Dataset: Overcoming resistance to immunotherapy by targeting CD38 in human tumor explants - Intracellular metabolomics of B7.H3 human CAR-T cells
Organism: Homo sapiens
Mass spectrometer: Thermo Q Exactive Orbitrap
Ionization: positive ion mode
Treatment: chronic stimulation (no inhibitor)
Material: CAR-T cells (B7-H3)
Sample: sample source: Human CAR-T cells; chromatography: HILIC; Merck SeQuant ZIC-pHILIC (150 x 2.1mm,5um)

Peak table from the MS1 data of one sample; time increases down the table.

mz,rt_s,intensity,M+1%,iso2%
120.056,164,4.0e5,-,-
205.097,164,3.8e5,-,-
125.060,164,2.8e5,-,-
184.084,165,6.7e5,-,-
242.284,165,6.2e5,-,-
140.107,165,2.7e5,-,-
317.098,165,2.5e5,-,-
199.108,166,8.7e5,-,-
228.087,166,8.0e5,-,-
228.106,166,2.7e5,-,-
157.069,166,2.4e5,-,-
298.111,167,3.9e5,-,-
376.161,169,2.6e5,-,-
215.103,170,2.2e6,-,-
85.076,170,1.0e6,-,-
139.050,170,9.2e5,-,-
204.077,170,8.2e5,-,-
157.170,170,7.6e5,-,-
131.082,170,5.8e5,-,-
250.092,170,4.9e5,-,-
307.140,170,4.2e5,-,-
302.161,170,3.6e5,-,-
129.066,170,3.6e5,-,-
208.121,170,3.3e5,-,-
292.029,170,3.0e5,-,-
135.067,170,2.8e5,-,-
161.071,170,2.6e5,-,-
206.066,171,2.0e6,-,-
100.076,171,9.7e5,-,-
126.103,171,6.9e5,-,-
166.074,171,4.4e5,-,-
253.118,171,3.8e5,-,-
125.090,171,3.0e5,-,-
225.087,172,2.1e6,15,-
196.061,172,1.5e6,-,-
166.107,172,1.4e6,-,-
123.079,172,4.3e5,-,-
258.135,172,3.8e5,-,-
404.229,172,3.2e5,-,-
210.076,172,2.8e5,-,-
157.050,172,2.7e5,-,-
309.108,172,2.3e5,-,-
74.060,173,1.6e6,-,-
262.092,173,6.6e5,-,-
187.054,173,3.0e5,-,-
280.102,174,1.2e6,-,-
108.044,174,7.9e5,-,-
244.082,174,6.5e5,-,-
131.061,174,6.2e5,-,-
307.092,174,6.0e5,-,-
143.045,174,5.5e5,-,-
148.063,174,4.7e5,-,-
275.124,174,3.9e5,-,-
146.154,174,3.8e5,-,-
122.060,174,3.3e5,-,-
282.108,174,3.3e5,-,-
140.034,174,2.8e5,-,-
118.050,176,6.5e5,-,-
254.064,176,4.2e5,-,-
397.172,176,3.6e5,-,-
214.180,176,2.7e5,-,-
225.123,176,2.6e5,-,-
143.040,176,2.3e5,-,-
227.066,177,1.8e6,15,-
166.104,177,1.8e6,-,-
107.060,177,1.7e6,-,-
166.155,177,7.1e5,-,-
252.108,177,5.8e5,-,-
276.071,177,5.5e5,-,-
127.055,178,1.7e6,-,-
152.082,178,1.7e6,-,-
166.153,178,7.5e5,-,-
244.118,178,7.2e5,-,-
208.072,178,6.2e5,-,-
273.108,178,5.9e5,-,-
206.029,178,5.3e5,-,-
170.081,178,4.8e5,-,-
84.044,178,3.6e5,-,-
217.071,178,3.5e5,-,-
193.134,178,3.4e5,-,-
84.064,178,3.4e5,-,-
227.055,178,3.1e5,-,-
262.119,178,2.8e5,-,-
89.071,178,2.4e5,-,-
336.119,178,2.3e5,-,-
245.103,179,7.0e5,-,-
125.035,179,4.8e5,-,-
215.066,179,3.9e5,-,-
405.160,179,3.1e5,-,-
108.068,179,3.0e5,-,-
124.052,180,7.1e5,-,-
268.149,180,3.4e5,-,-
116.071,181,1.1e6,-,-
285.146,181,7.4e5,-,-
123.092,181,4.2e5,-,-
214.109,181,3.8e5,-,-
135.055,181,3.4e5,-,-
229.199,181,2.4e5,-,-
109.040,181,2.3e5,-,-
180.077,183,1.0e6,-,-
235.119,183,7.8e5,-,-
289.103,183,7.8e5,-,-
177.077,183,4.4e5,-,-
79.021,183,3.2e5,-,-
243.135,183,2.9e5,-,-
283.129,183,2.3e5,-,-
267.145,184,2.0e6,-,-
252.098,184,7.6e5,-,-
114.055,184,5.7e5,-,-
242.066,184,4.5e5,-,-
159.077,184,4.5e5,-,-
243.111,184,3.6e5,-,-
380.145,184,2.6e5,-,-
138.075,184,2.6e5,-,-
80.050,184,2.4e5,-,-
404.157,185,1.0e6,-,-
119.061,185,7.2e5,-,-
210.124,185,3.9e5,-,-
279.145,185,3.3e5,-,-
202.090,185,2.4e5,-,-
101.071,186,1.4e6,-,-
222.087,186,7.5e5,-,-
141.102,186,6.5e5,-,-
290.069,186,6.0e5,-,-
184.080,186,3.0e5,-,-
242.103,186,2.8e5,-,-
327.119,186,2.4e5,-,-
260.151,186,2.3e5,-,-
151.098,187,2.1e6,-,-
110.071,187,2.0e6,-,-
179.093,187,1.7e6,-,-
193.109,187,1.4e6,-,-
156.077,187,1.2e6,-,-
181.109,187,1.2e6,-,-
138.066,187,1.2e6,-,-
228.098,187,1.1e6,-,-
155.093,187,1.0e6,-,-
126.103,187,1.0e6,-,-
248.113,187,9.8e5,-,-
206.104,187,9.6e5,-,-
169.108,187,9.3e5,-,-
175.098,187,9.3e5,-,-
191.093,187,8.7e5,-,-
177.114,187,8.6e5,-,-
208.119,187,8.4e5,-,-
197.103,187,8.4e5,-,-
123.067,187,8.4e5,-,-
168.077,187,8.3e5,-,-
165.077,187,8.0e5,-,-
141.077,187,7.8e5,-,-
145.097,187,7.7e5,-,-
117.066,187,7.7e5,-,-
218.103,187,7.1e5,-,-
242.223,187,7.0e5,-,-
211.119,187,6.5e5,-,-
176.093,187,6.5e5,-,-
131.082,187,6.4e5,-,-
164.094,187,6.2e5,-,-
180.113,187,5.8e5,-,-
271.129,187,5.6e5,-,-
234.135,187,5.6e5,-,-
161.082,187,5.5e5,-,-
294.076,187,4.9e5,-,-
192.124,187,4.8e5,-,-
130.098,187,4.8e5,-,-
142.061,187,4.7e5,-,-
217.108,187,4.5e5,-,-
153.114,187,4.1e5,-,-
87.055,187,3.9e5,-,-
233.114,187,3.8e5,-,-
255.109,187,3.5e5,-,-
233.103,187,3.4e5,-,-
253.129,187,3.1e5,-,-
135.067,187,3.1e5,-,-
207.088,187,2.8e5,-,-
190.050,187,2.5e5,-,-
297.127,187,2.5e5,-,-
286.091,187,2.5e5,-,-
247.173,188,2.0e6,-,-
85.076,188,1.0e6,-,-
178.109,188,6.1e5,-,-
284.124,188,5.0e5,-,-
270.109,188,4.8e5,-,-
326.135,188,3.5e5,-,-
238.082,188,2.5e5,-,-
112.039,190,5.8e5,-,-
332.172,190,4.9e5,-,-
130.050,190,4.7e5,-,-
158.081,190,3.7e5,-,-
229.109,190,3.7e5,-,-
235.081,190,3.4e5,-,-
140.118,190,3.1e5,-,-
317.098,190,2.5e5,-,-
455.160,190,2.3e5,-,-
160.061,191,1.2e6,-,-
253.082,191,1.2e6,-,-
218.083,191,9.4e5,-,-
379.161,191,8.7e5,-,-
235.069,191,6.2e5,-,-
166.042,191,4.3e5,-,-
340.133,191,3.1e5,-,-
269.046,191,2.4e5,-,-
189.077,191,2.4e5,-,-
703.574,191,2.3e5,-,-
144.982,192,1.9e6,-,-
234.097,192,1.3e6,-,-
228.269,192,1.1e6,22,-
296.060,192,7.7e5,-,-
180.087,192,7.1e5,-,-
218.066,192,6.7e5,-,-
132.066,192,5.5e5,-,-
193.061,192,4.6e5,-,-
378.177,192,4.5e5,-,-
266.077,192,2.7e5,-,-
309.108,192,2.3e5,-,-
216.050,193,2.2e6,9,-
245.113,193,2.2e6,14,-
168.066,193,1.5e6,-,-
257.113,193,1.5e6,16,-
171.149,193,1.2e6,-,-
174.076,193,1.2e6,-,-
313.103,193,1.0e6,21,-
230.103,193,7.4e5,-,-
160.087,193,6.0e5,-,-
150.055,193,4.4e5,-,-
184.084,193,3.4e5,-,-
261.060,193,2.7e5,-,-
295.064,193,2.5e5,-,-
339.130,194,1.9e6,-,-
156.029,194,5.2e5,-,-
166.039,194,3.8e5,-,-
198.076,194,3.7e5,-,-
224.103,195,9.9e5,-,-
84.044,195,2.3e5,-,-
148.087,197,1.5e6,-,-
195.124,197,1.4e6,-,-
123.067,197,1.2e6,-,-
202.109,197,9.5e5,-,-
165.114,197,9.5e5,-,-
139.098,197,9.4e5,-,-
115.087,197,8.5e5,-,-
256.129,197,8.2e5,-,-
217.120,197,8.2e5,-,-
273.146,197,7.1e5,-,-
183.124,197,5.6e5,-,-
259.092,197,3.0e5,-,-
172.108,197,2.8e5,-,-
221.140,197,2.5e5,-,-
387.130,197,2.3e5,-,-
144.102,198,8.8e5,-,-
405.141,198,2.7e5,-,-
172.061,199,1.6e6,-,-
114.074,199,5.2e5,-,-
248.077,200,8.5e5,-,-
244.154,200,6.8e5,-,-
268.093,200,4.8e5,-,-
308.124,200,4.3e5,-,-
173.056,200,3.0e5,-,-
226.071,201,2.7e5,-,-
137.035,201,2.3e5,-,-
166.092,202,1.0e6,-,-
185.056,204,7.6e5,-,-
217.071,204,4.3e5,-,-
156.138,204,2.8e5,-,-
179.093,205,1.8e6,-,-
163.098,205,1.6e6,-,-
149.082,205,1.5e6,-,-
150.103,205,1.2e6,-,-
220.119,205,1.0e6,-,-
128.082,205,9.8e5,-,-
232.119,205,9.5e5,-,-
194.104,205,8.7e5,-,-
169.108,205,8.5e5,-,-
259.130,205,7.5e5,-,-
124.051,205,6.9e5,-,-
221.103,205,6.7e5,-,-
153.077,205,6.6e5,-,-
142.098,205,6.6e5,-,-
216.124,205,6.2e5,-,-
236.114,205,6.0e5,-,-
187.097,205,5.7e5,-,-
129.102,205,4.7e5,-,-
214.119,205,4.7e5,-,-
152.118,205,4.6e5,-,-
185.103,205,4.4e5,-,-
198.088,205,4.0e5,-,-
298.140,205,3.9e5,-,-
154.061,205,3.6e5,-,-
303.071,205,3.3e5,-,-
174.103,205,3.3e5,-,-
230.114,205,3.2e5,-,-
276.129,205,3.1e5,-,-
251.114,205,3.0e5,-,-
264.098,205,2.9e5,-,-
257.150,205,2.9e5,-,-
311.135,205,2.6e5,-,-
187.108,206,1.1e6,-,-
209.104,206,9.4e5,-,-
255.098,206,7.8e5,-,-
325.103,206,6.2e5,-,-
474.189,206,6.1e5,-,-
249.087,206,2.7e5,-,-
239.066,207,1.9e6,11,-
167.095,207,1.7e6,-,-
205.082,207,1.3e6,-,-
301.103,207,1.2e6,18,-
274.092,207,8.7e5,-,-
314.135,207,7.9e5,-,-
325.129,207,7.0e5,-,-
430.099,207,6.6e5,-,-
321.119,207,6.4e5,-,-
277.016,207,6.4e5,-,-
185.083,207,4.2e5,-,-
255.034,207,4.2e5,-,-
271.064,207,4.1e5,-,-
309.099,207,3.8e5,-,-
127.027,207,3.2e5,-,-
343.131,208,1.8e6,18,-
272.060,208,1.7e6,-,-
242.114,208,8.6e5,-,-
329.098,208,4.9e5,-,-
429.103,208,4.0e5,-,-
128.034,208,3.7e5,-,-
275.087,208,2.6e5,-,-
126.066,209,1.6e6,-,-
168.113,209,1.0e6,-,-
220.119,209,9.4e5,-,-
111.092,209,9.2e5,-,-
223.119,209,7.8e5,-,-
114.066,209,7.1e5,-,-
195.088,209,6.9e5,-,-
204.124,209,5.7e5,-,-
185.085,209,4.6e5,-,-
237.135,209,4.5e5,-,-
209.140,209,4.0e5,-,-
127.081,209,3.7e5,-,-
275.125,209,3.5e5,-,-
254.160,209,3.0e5,-,-
333.119,209,2.8e5,-,-
272.150,209,2.4e5,-,-
127.050,211,7.6e5,-,-
245.077,211,6.9e5,-,-
186.090,211,6.1e5,-,-
285.108,211,6.1e5,-,-
261.048,211,4.3e5,-,-
144.066,212,1.5e6,-,-
223.101,212,4.3e5,-,-
201.087,213,2.3e6,12,-
150.066,213,1.1e6,-,-
261.121,213,3.8e5,-,-
256.093,214,1.6e6,-,-
289.103,214,7.9e5,-,-
273.072,214,4.3e5,-,-
244.080,214,3.0e5,-,-
256.082,214,2.8e5,-,-
113.066,215,3.9e5,-,-
120.068,215,3.9e5,-,-
273.119,215,3.0e5,-,-
289.066,215,3.0e5,-,-
254.064,215,2.8e5,-,-
310.103,216,6.4e5,-,-
337.114,216,5.8e5,-,-
225.135,216,5.7e5,-,-
185.101,216,5.6e5,-,-
110.024,216,4.1e5,-,-
342.139,216,3.3e5,-,-
110.060,216,3.2e5,-,-
142.050,218,1.2e6,-,-
128.071,218,1.1e6,-,-
138.055,218,1.1e6,-,-
182.045,218,1.0e6,-,-
114.068,218,6.2e5,-,-
128.084,218,5.4e5,-,-
121.040,218,5.1e5,-,-
224.053,218,4.3e5,-,-
206.066,218,3.6e5,-,-
103.050,218,2.8e5,-,-
172.072,218,2.7e5,-,-
102.066,219,5.0e5,-,-
233.077,219,2.9e5,-,-
138.019,220,5.5e5,-,-
127.092,220,5.3e5,-,-
227.055,221,4.6e5,-,-
113.074,221,4.0e5,-,-
177.027,221,3.3e5,-,-
113.077,221,3.3e5,-,-
127.093,221,3.1e5,-,-
240.098,221,2.9e5,-,-
156.049,221,2.6e5,-,-
165.066,222,1.4e6,-,-
229.118,222,1.1e6,11,-
116.046,222,8.8e5,-,-
260.113,222,5.9e5,-,-
127.083,222,4.5e5,-,-
215.054,222,3.9e5,-,-
328.114,222,2.5e5,-,-
177.098,222,2.4e5,-,-
111.055,223,2.3e6,-,-
232.154,223,2.3e6,12,-
73.040,223,5.0e5,-,-
